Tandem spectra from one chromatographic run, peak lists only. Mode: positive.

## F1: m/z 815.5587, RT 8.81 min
- 815.5652 : 100
- 184.0742 : 62
- 526.2925 : 32
- 813.5355 : 30
- 812.5199 : 27
- 755.4989 : 23
- 544.2949 : 23
- 148.0070 : 23
- 798.5366 : 12
- 562.3153 : 12

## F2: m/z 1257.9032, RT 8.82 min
- 1257.9044 : 100
- 780.5524 : 9
- 1255.8358 : 3
- 830.5678 : 2
- 362.9209 : 2
- 1255.9247 : 2
- 645.4713 : 2
- 806.5784 : 2
- 838.5018 : 2
- 913.5786 : 2

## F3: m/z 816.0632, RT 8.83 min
- 184.0733 : 100
- 526.2977 : 89
- 816.0631 : 86
- 544.3026 : 71
- 755.4982 : 55
- 813.5280 : 54
- 527.2969 : 34
- 813.5906 : 30
- 756.4998 : 29
- 812.5314 : 28

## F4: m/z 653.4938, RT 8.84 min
- 653.4992 : 100
- 651.4741 : 32
- 651.5063 : 30
- 650.4863 : 12
- 371.2406 : 6
- 373.2402 : 5
- 339.2364 : 4
- 370.2164 : 3
- 184.8934 : 3
- 95.0753 : 3

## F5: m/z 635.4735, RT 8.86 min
- 633.4697 : 100
- 632.4975 : 60
- 632.4477 : 49
- 351.2525 : 45
- 226.9501 : 42
- 379.2426 : 23
- 633.3547 : 22
- 353.2582 : 21
- 337.2325 : 19
- 352.2554 : 19

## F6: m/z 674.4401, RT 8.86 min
- 184.0728 : 100
- 671.4874 : 84
- 672.4841 : 83
- 200.9567 : 64
- 605.4741 : 63
- 393.2542 : 61
- 640.4410 : 38
- 381.2621 : 32
- 379.2408 : 30
- 321.2365 : 30

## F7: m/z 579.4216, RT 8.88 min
- 579.4172 : 100
- 577.4406 : 18
- 301.1428 : 10
- 576.4376 : 6
- 321.1991 : 5
- 577.3571 : 5
- 527.3009 : 4
- 184.8889 : 3
- 377.2614 : 3
- 419.3303 : 3

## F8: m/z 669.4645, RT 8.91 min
- 669.4630 : 100
- 667.4675 : 6
- 666.4905 : 4
- 667.3945 : 1
- 602.2986 : 1
- 605.4681 : 1
- 667.9543 : 1
- 633.5110 : 1
- 226.9492 : 1
- 379.1999 : 1

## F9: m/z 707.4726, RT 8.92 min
- 707.4686 : 100
- 705.4853 : 57
- 519.3633 : 20
- 451.2292 : 16
- 704.5040 : 14
- 705.3969 : 12
- 505.3515 : 11
- 211.0953 : 11
- 451.3092 : 10
- 184.0689 : 10

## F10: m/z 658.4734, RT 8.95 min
- 173.1536 : 100
- 231.1976 : 44
- 365.2243 : 37
- 115.1110 : 28
- 656.4729 : 21
- 655.4568 : 18
- 174.1581 : 15
- 658.4739 : 13
- 226.9580 : 13
- 117.0929 : 12

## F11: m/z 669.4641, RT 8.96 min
- 669.4649 : 100
- 668.4564 : 1
- 668.9601 : 1

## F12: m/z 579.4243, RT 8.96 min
- 579.4220 : 100
- 577.4324 : 8
- 301.1433 : 4
- 576.4776 : 2
- 148.0046 : 2
- 377.2624 : 1
- 576.4196 : 1
- 391.2813 : 1
- 577.3060 : 1
- 165.0872 : 1

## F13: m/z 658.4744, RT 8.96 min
- 173.1554 : 100
- 115.1101 : 32
- 231.1975 : 25
- 365.2304 : 23
- 658.4675 : 17
- 371.2397 : 15
- 655.4351 : 11
- 405.2541 : 11
- 656.4582 : 11
- 429.2716 : 11

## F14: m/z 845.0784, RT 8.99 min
- 845.0823 : 100
- 780.5509 : 97
- 841.6242 : 51
- 842.6232 : 44
- 526.3014 : 41
- 842.5756 : 41
- 841.5208 : 30
- 781.5475 : 29
- 721.4842 : 20
- 544.3054 : 17

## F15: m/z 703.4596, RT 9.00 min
- 226.9522 : 100
- 701.4932 : 81
- 701.4474 : 73
- 669.4524 : 67
- 669.9695 : 65
- 700.4633 : 45
- 362.9206 : 45
- 184.0753 : 43
- 409.2921 : 37
- 670.4827 : 31

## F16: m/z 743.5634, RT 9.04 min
- 743.5643 : 100
- 184.0757 : 4
- 741.5334 : 4
- 200.9511 : 4
- 545.3836 : 2
- 603.5287 : 2
- 465.2518 : 2
- 604.5510 : 1
- 605.4744 : 1
- 740.5375 : 1

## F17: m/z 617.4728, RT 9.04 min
- 617.4717 : 100
- 323.2177 : 75
- 351.2501 : 47
- 349.2315 : 20
- 615.4661 : 20
- 324.2213 : 18
- 352.2566 : 16
- 321.2066 : 12
- 363.2462 : 12
- 615.4092 : 10

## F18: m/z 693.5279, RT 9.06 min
- 691.5251 : 100
- 437.2810 : 57
- 226.9547 : 44
- 690.5276 : 36
- 158.9659 : 17
- 209.1165 : 16
- 216.9191 : 16
- 392.2820 : 16
- 438.2903 : 16
- 689.4897 : 14

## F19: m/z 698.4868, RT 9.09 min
- 698.4875 : 100
- 695.5037 : 1
- 696.4924 : 1

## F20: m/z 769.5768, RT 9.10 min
- 769.5806 : 100
- 184.0741 : 16
- 226.9540 : 7
- 627.5414 : 3
- 341.2959 : 3
- 767.5228 : 3
- 766.5776 : 2
- 767.5939 : 2
- 633.4958 : 2
- 158.9689 : 2

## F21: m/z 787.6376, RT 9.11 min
- 184.0752 : 100
- 405.3123 : 47
- 406.3156 : 16
- 423.3206 : 11
- 185.0779 : 10
- 785.5682 : 5
- 729.4771 : 4
- 164.0130 : 3
- 649.5103 : 3
- 446.3369 : 3

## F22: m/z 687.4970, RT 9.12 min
- 173.1551 : 100
- 685.5021 : 54
- 685.4656 : 43
- 231.1924 : 35
- 115.1097 : 33
- 407.2778 : 30
- 301.1383 : 25
- 429.2808 : 18
- 391.2929 : 17
- 369.2580 : 15

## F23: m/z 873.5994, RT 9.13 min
- 873.5931 : 100
- 806.5629 : 49
- 871.6258 : 39
- 807.5497 : 24
- 871.5466 : 21
- 804.5398 : 17
- 870.6447 : 16
- 805.5777 : 15
- 747.4960 : 13
- 362.9225 : 13

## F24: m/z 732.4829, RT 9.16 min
- 184.0747 : 100
- 451.3029 : 73
- 200.9508 : 62
- 698.9869 : 58
- 226.9543 : 57
- 729.5517 : 49
- 283.1495 : 43
- 284.1573 : 34
- 663.4982 : 31
- 698.4756 : 31

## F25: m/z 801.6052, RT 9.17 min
- 801.6049 : 100
- 184.0786 : 5
- 799.5641 : 4
- 146.9820 : 3
- 799.5117 : 3
- 226.9613 : 2
- 226.9454 : 2
- 675.4899 : 1
- 599.4648 : 1
- 158.9750 : 1

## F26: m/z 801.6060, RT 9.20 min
- 801.6039 : 100
- 226.9525 : 2
- 184.0732 : 2
- 621.4862 : 2
- 799.5029 : 2
- 799.5956 : 2
- 799.5557 : 2
- 798.5193 : 1
- 146.9867 : 1
- 798.6257 : 1

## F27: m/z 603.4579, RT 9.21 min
- 603.4577 : 100
- 377.2649 : 11
- 349.2384 : 11
- 601.4750 : 7
- 347.2108 : 7
- 601.4373 : 6
- 209.1151 : 4
- 601.3927 : 4
- 321.2342 : 3
- 200.9509 : 3

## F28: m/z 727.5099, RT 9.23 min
- 727.5072 : 100
- 659.5174 : 19
- 660.5339 : 9
- 725.5379 : 8
- 724.5369 : 7
- 725.4852 : 5
- 226.9507 : 4
- 685.4260 : 4
- 660.4256 : 3
- 724.4735 : 3

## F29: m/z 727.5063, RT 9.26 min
- 727.5072 : 100
- 659.5132 : 2
- 725.5103 : 1
- 725.4787 : 1
- 660.5278 : 1
- 226.9507 : 1
- 724.5057 : 1
- 685.4430 : 1
- 661.5366 : 1

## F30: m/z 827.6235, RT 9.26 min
- 827.6197 : 100
- 226.9545 : 5
- 158.9641 : 4
- 647.4970 : 4
- 216.9163 : 3
- 200.9566 : 3
- 825.6221 : 3
- 184.0747 : 3
- 647.4401 : 3
- 824.4871 : 2

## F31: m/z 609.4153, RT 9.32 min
- 200.9538 : 100
- 607.4733 : 43
- 606.4720 : 30
- 317.2084 : 26
- 336.9267 : 21
- 135.0025 : 15
- 607.3707 : 12
- 243.0837 : 10
- 609.4156 : 9
- 319.2282 : 8

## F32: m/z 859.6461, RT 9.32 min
- 859.6465 : 100
- 857.1930 : 13
- 226.9505 : 8
- 856.2233 : 7
- 857.6312 : 6
- 856.5208 : 3
- 855.6018 : 3
- 857.4984 : 2
- 146.9777 : 2
- 200.9527 : 2

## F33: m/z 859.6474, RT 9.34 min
- 859.6477 : 100
- 857.2117 : 4
- 226.9530 : 4
- 857.6124 : 3
- 857.5356 : 3
- 158.9660 : 2
- 856.2197 : 2
- 857.4767 : 2
- 856.1517 : 2
- 856.5284 : 1

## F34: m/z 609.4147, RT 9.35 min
- 200.9530 : 100
- 607.4553 : 44
- 336.9265 : 36
- 607.4889 : 34
- 606.4621 : 32
- 317.2030 : 21
- 226.9515 : 19
- 331.2274 : 17
- 319.2268 : 7
- 351.2564 : 7

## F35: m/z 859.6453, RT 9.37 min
- 859.6462 : 100
- 226.9508 : 4
- 857.6047 : 3
- 857.5297 : 2
- 857.1652 : 2
- 158.9659 : 2
- 856.2128 : 1
- 857.2072 : 1
- 788.5474 : 1
- 856.1494 : 1

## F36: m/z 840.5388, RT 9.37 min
- 840.5358 : 100
- 584.2975 : 44
- 226.9520 : 24
- 585.2935 : 16
- 158.9635 : 7
- 362.9278 : 5
- 584.1619 : 5
- 837.6036 : 5
- 838.5429 : 5
- 585.2100 : 4

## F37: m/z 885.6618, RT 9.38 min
- 885.6628 : 100
- 883.5515 : 4
- 226.9537 : 2
- 883.6137 : 2
- 882.5345 : 2
- 883.6657 : 2
- 584.2990 : 1
- 815.5333 : 1
- 814.5199 : 1
- 505.3129 : 1

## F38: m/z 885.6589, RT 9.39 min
- 885.6623 : 100
- 158.9607 : 2
- 882.5421 : 2
- 226.9528 : 2
- 883.5820 : 2
- 814.5193 : 2
- 881.5702 : 2
- 883.6660 : 2
- 200.9514 : 2
- 270.9767 : 1

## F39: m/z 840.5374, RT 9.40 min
- 840.5385 : 100
- 584.2966 : 32
- 226.9519 : 19
- 585.3112 : 10
- 838.5128 : 5
- 838.5525 : 5
- 585.2512 : 5
- 158.9692 : 5
- 294.9367 : 4
- 430.9191 : 3

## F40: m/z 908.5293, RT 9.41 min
- 840.5372 : 100
- 841.5402 : 53
- 226.9529 : 29
- 842.5330 : 25
- 158.9674 : 13
- 584.3023 : 13
- 838.5173 : 9
- 146.9813 : 8
- 362.9264 : 8
- 839.5275 : 7

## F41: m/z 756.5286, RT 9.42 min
- 756.5295 : 100
- 184.0737 : 75
- 185.0781 : 4
- 754.5773 : 2
- 753.5690 : 2
- 226.9501 : 2
- 753.4818 : 2
- 754.4989 : 2
- 727.5069 : 2
- 479.4016 : 2

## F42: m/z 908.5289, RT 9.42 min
- 840.5393 : 100
- 841.5466 : 43
- 226.9525 : 26
- 842.5248 : 17
- 226.9305 : 12
- 584.3007 : 10
- 158.9620 : 10
- 430.9007 : 9
- 905.6448 : 9
- 135.0037 : 8

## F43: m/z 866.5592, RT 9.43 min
- 866.5548 : 100
- 584.3046 : 27
- 585.3088 : 13
- 863.6155 : 9
- 226.9505 : 8
- 164.9203 : 5
- 864.6216 : 5
- 864.5192 : 5
- 796.4706 : 5
- 362.9284 : 4

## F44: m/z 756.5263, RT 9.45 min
- 756.5275 : 100
- 184.0741 : 21
- 754.4805 : 1
- 753.5260 : 1
- 226.9600 : 1
- 689.5006 : 1

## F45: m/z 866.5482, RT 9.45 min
- 866.5532 : 100
- 584.2944 : 48
- 585.2917 : 16
- 584.2397 : 8
- 226.9462 : 8
- 586.3104 : 7
- 864.5700 : 7
- 586.2833 : 7
- 864.5159 : 6
- 797.4717 : 5

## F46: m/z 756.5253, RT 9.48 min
- 756.5266 : 100
- 184.0747 : 13
- 754.5182 : 1
- 753.5765 : 1
- 185.0746 : 1
- 753.5266 : 1
- 226.9562 : 1

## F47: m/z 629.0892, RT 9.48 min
- 627.4819 : 100
- 377.2633 : 95
- 226.9534 : 90
- 218.9220 : 75
- 200.9531 : 63
- 375.2559 : 59
- 560.5004 : 44
- 347.2220 : 41
- 590.4321 : 39
- 626.4736 : 37

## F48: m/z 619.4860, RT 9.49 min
- 619.4931 : 100
- 617.4907 : 46
- 391.2803 : 45
- 540.0167 : 25
- 363.2474 : 25
- 616.4950 : 22
- 558.0118 : 17
- 393.9673 : 16
- 216.9288 : 16
- 334.2423 : 15

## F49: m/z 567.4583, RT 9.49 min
- 567.4619 : 100
- 226.9521 : 55
- 158.9671 : 43
- 311.2181 : 23
- 253.1690 : 8
- 284.2864 : 7
- 312.2176 : 7
- 565.4550 : 6
- 285.2788 : 5
- 565.3680 : 5

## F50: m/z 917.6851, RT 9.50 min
- 917.6847 : 100
- 915.5901 : 5
- 226.9525 : 4
- 915.6553 : 4
- 780.5522 : 3
- 597.4878 : 2
- 721.4177 : 2
- 200.9533 : 2
- 914.6003 : 2
- 575.4890 : 2

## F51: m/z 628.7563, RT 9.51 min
- 218.9228 : 100
- 226.9508 : 83
- 628.7560 : 46
- 321.2379 : 44
- 200.9565 : 43
- 375.2521 : 42
- 377.2492 : 37
- 158.9647 : 34
- 626.4523 : 32
- 347.2231 : 23

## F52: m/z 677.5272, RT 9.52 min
- 677.5270 : 100
- 200.9533 : 17
- 674.5253 : 12
- 675.4976 : 10
- 421.2921 : 5
- 135.0070 : 4
- 336.9267 : 4
- 270.9755 : 3
- 673.5123 : 2
- 674.4464 : 2

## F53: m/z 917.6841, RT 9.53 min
- 917.6840 : 100
- 226.9526 : 5
- 914.5502 : 5
- 780.5235 : 5
- 915.5754 : 4
- 146.9842 : 4
- 915.6512 : 4
- 597.4696 : 3
- 781.5615 : 3
- 647.5177 : 2

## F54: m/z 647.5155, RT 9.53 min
- 647.5171 : 100
- 645.5029 : 43
- 391.2801 : 41
- 363.2466 : 31
- 392.2771 : 11
- 364.2461 : 8
- 351.2446 : 5
- 331.2247 : 4
- 349.2348 : 4
- 352.2551 : 2

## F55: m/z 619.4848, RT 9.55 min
- 363.2448 : 100
- 619.4899 : 52
- 617.4777 : 25
- 539.9991 : 24
- 364.2447 : 20
- 391.2785 : 18
- 363.1950 : 15
- 477.9874 : 12
- 558.0182 : 11
- 616.4893 : 10

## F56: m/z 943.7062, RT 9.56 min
- 943.7039 : 100
- 226.9517 : 7
- 146.9794 : 4
- 941.6601 : 3
- 806.5613 : 3
- 747.4915 : 3
- 812.4912 : 2
- 216.9223 : 2
- 807.5356 : 2
- 584.3054 : 2

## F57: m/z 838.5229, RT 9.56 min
- 838.5229 : 100
- 584.3008 : 64
- 226.9515 : 28
- 585.3026 : 21
- 584.2158 : 10
- 362.9227 : 7
- 430.9142 : 7
- 582.2808 : 6
- 586.3058 : 6
- 184.0694 : 6

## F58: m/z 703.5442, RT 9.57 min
- 703.5479 : 100
- 226.9519 : 30
- 158.9628 : 9
- 701.4933 : 5
- 646.3576 : 5
- 421.2953 : 5
- 645.3593 : 4
- 633.4727 : 3
- 294.9389 : 3
- 184.0733 : 3

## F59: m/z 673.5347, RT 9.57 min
- 673.5350 : 100
- 671.5132 : 27
- 200.9515 : 25
- 670.4990 : 7
- 391.2734 : 6
- 336.9192 : 4
- 216.9237 : 4
- 671.4160 : 4
- 226.9347 : 4
- 603.4887 : 3

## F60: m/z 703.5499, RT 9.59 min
- 703.5512 : 100
- 226.9518 : 21
- 158.9671 : 7
- 421.2903 : 4
- 377.2653 : 4
- 158.9461 : 3
- 701.5429 : 3
- 633.5105 : 3
- 294.9436 : 3
- 645.3670 : 2

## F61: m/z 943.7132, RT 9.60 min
- 943.7047 : 100
- 226.9553 : 14
- 806.5688 : 10
- 200.9535 : 7
- 806.5085 : 6
- 941.7142 : 6
- 158.9694 : 6
- 146.9784 : 5
- 747.4996 : 4
- 218.9128 : 4

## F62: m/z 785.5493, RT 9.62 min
- 785.5492 : 100
- 184.0742 : 62
- 226.9550 : 7
- 185.0778 : 6
- 783.5824 : 3
- 216.9268 : 3
- 781.5490 : 3
- 729.4932 : 2
- 782.5452 : 2
- 158.9666 : 2

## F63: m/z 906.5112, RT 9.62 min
- 838.5273 : 100
- 839.5338 : 37
- 840.5441 : 35
- 226.9520 : 27
- 584.2982 : 20
- 841.5341 : 16
- 838.4028 : 11
- 903.6710 : 10
- 430.9145 : 10
- 158.9661 : 8

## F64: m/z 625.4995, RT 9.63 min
- 625.4993 : 100
- 622.0280 : 35
- 623.0377 : 13
- 226.9553 : 10
- 369.2641 : 8
- 216.9291 : 7
- 540.0067 : 6
- 340.3515 : 6
- 622.9900 : 5
- 218.9231 : 4

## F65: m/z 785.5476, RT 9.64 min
- 785.5484 : 100
- 184.0733 : 22
- 783.5967 : 4
- 782.5646 : 2
- 226.9536 : 2
- 781.5542 : 1
- 185.0806 : 1
- 783.4705 : 1
- 146.9854 : 1
- 514.9023 : 1

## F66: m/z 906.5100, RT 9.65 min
- 838.5309 : 100
- 839.5311 : 48
- 838.4713 : 47
- 226.9486 : 46
- 840.5259 : 39
- 841.5356 : 16
- 362.9244 : 15
- 584.3036 : 14
- 294.9338 : 14
- 377.2603 : 13

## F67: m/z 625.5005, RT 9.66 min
- 625.5043 : 100
- 622.0281 : 51
- 623.0372 : 23
- 216.9238 : 22
- 226.9493 : 17
- 158.9654 : 16
- 621.9676 : 12
- 369.2561 : 11
- 218.9287 : 9
- 311.2929 : 9

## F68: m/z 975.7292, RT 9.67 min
- 975.7321 : 100
- 838.5048 : 38
- 839.5347 : 23
- 226.9538 : 20
- 840.5385 : 15
- 841.5427 : 13
- 362.9229 : 8
- 294.9398 : 7
- 430.9187 : 6
- 838.3948 : 5

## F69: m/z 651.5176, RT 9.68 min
- 651.5167 : 100
- 264.2714 : 54
- 649.4987 : 18
- 648.5248 : 16
- 226.9518 : 15
- 649.4553 : 12
- 649.5386 : 12
- 369.2673 : 10
- 369.2275 : 10
- 282.2897 : 10

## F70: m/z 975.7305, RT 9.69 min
- 975.7333 : 100
- 838.5279 : 25
- 226.9520 : 17
- 840.5305 : 13
- 839.5338 : 13
- 362.9240 : 7
- 839.4879 : 7
- 838.4040 : 5
- 584.2786 : 5
- 841.5491 : 4

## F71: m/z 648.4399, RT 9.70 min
- 645.5043 : 100
- 264.2670 : 67
- 646.5063 : 54
- 645.4515 : 49
- 363.2501 : 39
- 226.9499 : 29
- 391.2843 : 23
- 646.4526 : 22
- 364.2552 : 19
- 389.2682 : 15

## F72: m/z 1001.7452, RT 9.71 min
- 1001.7491 : 100
- 226.9527 : 15
- 864.5436 : 14
- 866.5572 : 14
- 216.9197 : 8
- 865.5400 : 7
- 868.5557 : 6
- 867.5541 : 6
- 999.6724 : 5
- 270.9880 : 5

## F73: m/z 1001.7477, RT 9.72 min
- 1001.7560 : 100
- 226.9538 : 19
- 864.5466 : 17
- 866.5577 : 13
- 867.5524 : 9
- 158.9672 : 7
- 865.5436 : 6
- 868.5668 : 5
- 270.9830 : 5
- 798.4911 : 4

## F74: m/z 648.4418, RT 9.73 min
- 645.5053 : 100
- 646.5090 : 68
- 264.2697 : 60
- 645.4424 : 35
- 363.2466 : 34
- 646.4598 : 33
- 391.2763 : 26
- 389.2573 : 17
- 282.2715 : 16
- 226.9544 : 15

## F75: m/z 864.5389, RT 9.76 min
- 864.5434 : 100
- 226.9549 : 34
- 582.2782 : 17
- 158.9659 : 15
- 584.2999 : 15
- 568.2953 : 14
- 798.4872 : 12
- 861.6115 : 11
- 216.9253 : 10
- 352.8940 : 9

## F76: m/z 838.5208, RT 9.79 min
- 838.5231 : 100
- 226.9517 : 70
- 430.9092 : 57
- 362.9220 : 38
- 498.9005 : 14
- 835.6207 : 11
- 566.8889 : 10
- 294.9348 : 10
- 200.9606 : 9
- 836.5673 : 8

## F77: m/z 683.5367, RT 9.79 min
- 683.5390 : 100
- 427.3126 : 7
- 226.9514 : 6
- 617.5269 : 5
- 680.5389 : 5
- 216.9197 : 5
- 679.5478 : 4
- 428.3069 : 4
- 681.4858 : 4
- 681.5472 : 3

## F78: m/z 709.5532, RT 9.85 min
- 709.5597 : 100
- 495.2667 : 25
- 607.3951 : 20
- 551.3287 : 18
- 663.4529 : 12
- 200.9524 : 11
- 552.3242 : 10
- 608.4023 : 9
- 664.4534 : 9
- 496.2290 : 9

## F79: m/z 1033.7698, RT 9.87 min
- 1033.7705 : 100
- 226.9526 : 19
- 352.8929 : 11
- 420.8800 : 9
- 838.4861 : 9
- 270.9729 : 9
- 826.5204 : 7
- 336.9261 : 7
- 158.9630 : 7
- 362.9312 : 6

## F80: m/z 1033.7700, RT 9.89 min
- 1033.7787 : 100
- 226.9520 : 32
- 838.5104 : 18
- 362.9233 : 16
- 420.8839 : 8
- 826.4629 : 8
- 352.9032 : 8
- 430.9168 : 7
- 336.9282 : 7
- 158.9666 : 7

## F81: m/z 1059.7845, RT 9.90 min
- 1059.7882 : 100
- 226.9554 : 28
- 200.9512 : 11
- 430.9160 : 9
- 448.9318 : 9
- 866.5502 : 9
- 864.5318 : 8
- 404.9177 : 7
- 583.8837 : 7
- 634.8890 : 7

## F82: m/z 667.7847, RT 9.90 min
- 226.9521 : 100
- 200.9545 : 25
- 158.9597 : 23
- 294.9442 : 16
- 326.9049 : 9
- 665.4581 : 8
- 270.9731 : 8
- 190.9241 : 7
- 430.9342 : 7
- 311.3018 : 7

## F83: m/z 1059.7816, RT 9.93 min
- 226.9494 : 100
- 158.9666 : 22
- 582.8805 : 20
- 856.5479 : 15
- 216.9290 : 15
- 430.9085 : 15
- 362.8815 : 15
- 362.9356 : 14
- 447.9038 : 14
- 702.9392 : 12

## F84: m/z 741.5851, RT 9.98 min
- 741.5825 : 100
- 200.9501 : 24
- 336.9232 : 10
- 158.9686 : 9
- 226.9514 : 9
- 327.2262 : 4
- 325.2134 : 4
- 327.2093 : 4
- 485.3482 : 4
- 672.6363 : 3

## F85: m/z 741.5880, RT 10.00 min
- 741.5858 : 100
- 200.9557 : 30
- 226.9505 : 10
- 336.9381 : 6
- 325.2138 : 6
- 391.2754 : 4
- 603.5375 : 4
- 404.8777 : 4
- 589.4587 : 4
- 216.9314 : 3

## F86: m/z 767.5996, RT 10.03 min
- 226.9525 : 100
- 767.5999 : 92
- 158.9680 : 15
- 184.0770 : 13
- 294.9445 : 11
- 362.9237 : 11
- 430.9163 : 5
- 430.8668 : 4
- 158.9471 : 4
- 485.3439 : 4

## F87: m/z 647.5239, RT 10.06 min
- 391.2782 : 100
- 647.5240 : 14
- 392.2708 : 12
- 645.5071 : 11
- 393.2886 : 7
- 128.9546 : 5
- 158.9683 : 4
- 200.9567 : 4
- 363.2395 : 4
- 391.1436 : 4

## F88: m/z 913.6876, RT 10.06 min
- 913.6921 : 100
- 226.9529 : 33
- 200.9601 : 13
- 721.4542 : 13
- 781.5704 : 12
- 780.5555 : 12
- 336.9136 : 10
- 362.9303 : 9
- 472.9052 : 9
- 430.9272 : 9

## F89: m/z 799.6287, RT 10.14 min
- 799.6285 : 100
- 226.9557 : 22
- 200.9577 : 7
- 216.9220 : 7
- 158.9660 : 5
- 294.9423 : 5
- 362.9280 : 4
- 392.8767 : 4
- 542.2250 : 4
- 615.4891 : 4

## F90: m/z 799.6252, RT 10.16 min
- 799.6255 : 100
- 226.9524 : 20
- 158.9666 : 4
- 362.9253 : 4
- 200.9533 : 3
- 796.5269 : 3
- 216.9331 : 3
- 543.4047 : 3
- 420.8826 : 2
- 227.9490 : 2

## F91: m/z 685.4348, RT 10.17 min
- 685.4340 : 100
- 216.9161 : 10
- 226.9488 : 9
- 135.0032 : 8
- 158.9726 : 7
- 200.9552 : 6
- 682.4655 : 5
- 345.0059 : 4
- 209.1169 : 4
- 412.9592 : 4

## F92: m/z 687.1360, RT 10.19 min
- 685.4351 : 100
- 226.9502 : 20
- 685.5592 : 10
- 405.2982 : 9
- 218.9236 : 7
- 158.9672 : 7
- 336.9302 : 5
- 319.1998 : 5
- 265.1061 : 4
- 352.8445 : 4

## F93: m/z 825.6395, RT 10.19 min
- 825.6456 : 100
- 226.9536 : 14
- 216.9242 : 9
- 158.9712 : 7
- 226.9202 : 7
- 584.2902 : 6
- 420.8939 : 5
- 430.9146 : 4
- 362.9354 : 4
- 352.8884 : 4

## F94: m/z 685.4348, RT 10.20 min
- 685.4438 : 100
- 158.9692 : 13
- 200.9552 : 12
- 216.9201 : 10
- 226.9529 : 7
- 352.9264 : 5
- 294.9194 : 5
- 326.8463 : 4
- 448.2944 : 4
- 525.8229 : 4

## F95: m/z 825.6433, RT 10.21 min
- 825.6416 : 100
- 226.9528 : 17
- 216.9240 : 14
- 294.9417 : 5
- 420.8814 : 5
- 336.9287 : 5
- 270.9812 : 5
- 568.3022 : 4
- 200.9602 : 4
- 352.8736 : 4

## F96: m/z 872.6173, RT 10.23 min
- 226.9530 : 100
- 806.5646 : 41
- 362.9321 : 28
- 430.9128 : 22
- 807.5752 : 16
- 270.9809 : 14
- 532.8400 : 13
- 747.4982 : 13
- 226.9162 : 12
- 336.9286 : 12

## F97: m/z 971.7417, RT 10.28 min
- 226.9530 : 100
- 430.9183 : 40
- 362.9186 : 40
- 839.5277 : 12
- 498.8972 : 12
- 158.9675 : 11
- 294.9391 : 8
- 226.8863 : 6
- 566.8708 : 6
- 838.5005 : 6

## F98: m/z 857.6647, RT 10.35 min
- 857.6701 : 100
- 226.9507 : 28
- 200.9504 : 6
- 362.9081 : 6
- 158.9671 : 4
- 216.9260 : 4
- 336.9348 : 4
- 430.9043 : 4
- 310.9296 : 4
- 244.9796 : 4

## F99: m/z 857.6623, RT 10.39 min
- 857.6688 : 100
- 226.9507 : 19
- 243.9418 : 8
- 200.9541 : 7
- 294.9404 : 6
- 158.9642 : 5
- 362.9290 : 4
- 430.9163 : 4
- 218.9129 : 3
- 854.6353 : 3

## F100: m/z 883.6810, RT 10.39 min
- 883.6860 : 100
- 226.9520 : 23
- 200.9536 : 14
- 336.9276 : 11
- 270.9763 : 10
- 406.9550 : 6
- 226.9207 : 4
- 158.9660 : 4
- 404.8989 : 3
- 881.6624 : 3

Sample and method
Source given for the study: animalia
Acquired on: maXis
Preparation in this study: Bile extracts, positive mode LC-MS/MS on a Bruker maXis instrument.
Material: bile
Method: positive mode LC-MS/MS, maXis
Data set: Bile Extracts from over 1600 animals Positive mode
